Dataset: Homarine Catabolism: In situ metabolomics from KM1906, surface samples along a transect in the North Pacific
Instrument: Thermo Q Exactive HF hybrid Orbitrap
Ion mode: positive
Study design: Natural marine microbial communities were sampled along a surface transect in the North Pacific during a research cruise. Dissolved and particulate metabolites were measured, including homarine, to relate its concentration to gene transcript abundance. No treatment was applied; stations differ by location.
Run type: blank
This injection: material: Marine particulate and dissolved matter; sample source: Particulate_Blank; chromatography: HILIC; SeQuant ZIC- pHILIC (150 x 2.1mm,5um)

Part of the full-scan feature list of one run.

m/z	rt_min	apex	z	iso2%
260.009	20.89	2.7e4	-	-
122.072	20.92	4.4e4	-	-
285.975	20.92	4.3e4	-	-
122.689	20.92	4.3e4	-	-
134.964	20.92	3.5e4	-	-
523.896	20.92	3.2e4	-	-
209.154	20.92	2.9e4	-	-
307.957	20.92	2.5e4	-	-
150.027	20.94	6.1e4	-	-
247.961	20.94	4.6e4	-	-
603.895	20.94	4.5e4	-	-
123.394	20.94	4.2e4	-	-
188.924	20.94	4.0e4	-	-
350.017	20.94	3.6e4	-	-
103.552	20.94	3.6e4	-	-
83.038	20.95	1.0e5	-	-
87.093	20.95	3.7e4	-	-
153.091	20.95	3.5e4	-	-
73.077	20.95	3.4e4	-	-
229.016	20.95	3.2e4	-	-
81.521	20.95	3.2e4	-	-
121.966	20.95	3.0e4	-	-
502.916	20.97	5.0e4	-	-
95.086	20.97	4.8e4	-	-
88.051	20.97	3.6e4	-	-
118.986	20.97	3.1e4	-	-
98.991	20.97	2.8e4	-	-
143.055	20.98	9.4e4	-	-
159.031	20.98	7.1e4	-	-
91.042	20.98	4.4e4	-	-
228.019	20.98	4.3e4	-	-
71.030	20.98	4.3e4	-	-
397.972	20.98	4.1e4	-	-
115.956	20.98	3.6e4	-	-
310.988	20.98	3.5e4	-	-
452.928	20.98	3.5e4	-	-
605.894	20.98	3.2e4	-	-
455.963	20.98	3.0e4	-	-
159.065	21.00	4.4e4	-	-
183.033	21.00	4.0e4	-	-
